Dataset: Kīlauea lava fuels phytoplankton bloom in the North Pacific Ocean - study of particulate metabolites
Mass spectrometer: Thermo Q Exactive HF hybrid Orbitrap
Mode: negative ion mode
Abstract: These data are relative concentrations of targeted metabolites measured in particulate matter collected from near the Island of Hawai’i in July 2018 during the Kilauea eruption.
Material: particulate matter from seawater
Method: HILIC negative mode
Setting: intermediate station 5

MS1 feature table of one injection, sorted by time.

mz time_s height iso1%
115.0391 6 2.2e5 -
89.0233 7 3.2e5 -
101.0233 7 3.1e5 -
256.0845 7 2.7e5 -
99.0077 7 2.4e5 -
152.0345 7 2.2e5 -
113.0234 7 1.9e5 -
158.8924 8 3.4e5 -
139.9373 8 2.5e5 -
115.0026 8 2.3e5 -
118.9172 8 1.9e5 -
112.9846 8 1.1e5 -
398.7630 9 8.7e4 -
198.0226 9 7.0e4 -
397.7638 9 6.8e4 -
208.0436 10 1.3e5 -
328.0168 10 1.3e5 -
224.0386 10 7.0e4 -
60.8695 11 2.8e5 -
342.7987 11 7.5e4 -
212.1324 11 7.4e4 -
61.1144 12 2.9e5 -
212.8724 13 5.9e4 -
61.0084 14 1.3e5 -
238.8700 15 1.9e5 -
129.0547 15 5.8e4 -
60.8694 16 3.3e5 -
337.0507 16 7.5e4 -
60.9571 17 1.5e5 -
60.9773 17 9.6e4 -
176.8947 17 9.4e4 -
99.0189 17 6.2e4 -
61.0019 18 2.6e5 -
250.1451 18 1.2e5 -
60.9565 19 1.7e5 -
233.1546 19 9.3e4 -
196.9032 20 1.9e5 -
273.8836 20 1.6e5 -
196.9098 20 7.9e4 -
192.9110 21 2.5e5 -
96.9837 21 6.9e4 -
79.9562 21 6.1e4 -
350.8607 22 6.4e4 -
242.8732 23 1.4e5 -
240.8708 25 2.7e5 -
227.7855 25 1.3e5 -
239.1133 25 6.6e4 -
281.2491 27 1.1e5 -
212.9376 27 5.2e4 -
234.8721 28 1.8e5 -
239.8711 28 1.2e5 -
560.8765 28 1.1e5 -
117.0910 29 1.0e5 -
283.6379 30 1.8e5 -
283.6291 30 1.1e5 -
75.9934 30 1.0e5 -
325.1849 30 6.7e4 -
61.0270 31 2.0e5 -
61.0359 31 1.7e5 -
265.1481 31 1.2e5 -
135.0349 31 9.3e4 -
211.0627 31 7.2e4 -
129.0912 31 6.4e4 -
60.9474 32 1.8e5 -
61.0169 34 2.4e5 -
60.9567 34 2.0e5 -
60.9740 34 1.2e5 -
227.7781 35 1.4e5 -
60.9669 35 1.3e5 -
138.0188 35 8.2e4 -
135.8939 35 7.5e4 -
212.8724 36 1.0e5 -
157.0116 36 8.2e4 -
235.1213 37 8.0e4 -
60.9733 38 1.1e5 -
63.9611 38 8.8e4 -
176.8946 38 8.6e4 -
137.0266 38 5.5e4 -
237.8713 39 1.9e5 -
101.0232 39 5.6e4 -
212.1319 41 9.6e4 -
311.1691 41 8.5e4 -
328.0167 41 8.1e4 -
236.8705 42 1.1e5 -
473.2834 42 1.0e5 -
61.0040 42 9.9e4 -
215.0814 42 6.7e4 -
86.0236 43 8.9e4 -
233.1545 43 8.7e4 -
381.5097 43 5.6e4 -
61.1145 44 2.8e5 -
227.7706 44 1.2e5 -
227.0573 45 8.1e4 -
60.8695 45 3.3e5 -
141.0005 46 2.2e5 -
61.0097 46 1.4e5 -
148.1123 46 1.1e5 -
72.9919 46 7.6e4 -
79.9561 46 6.1e4 -
164.0347 47 9.3e4 -
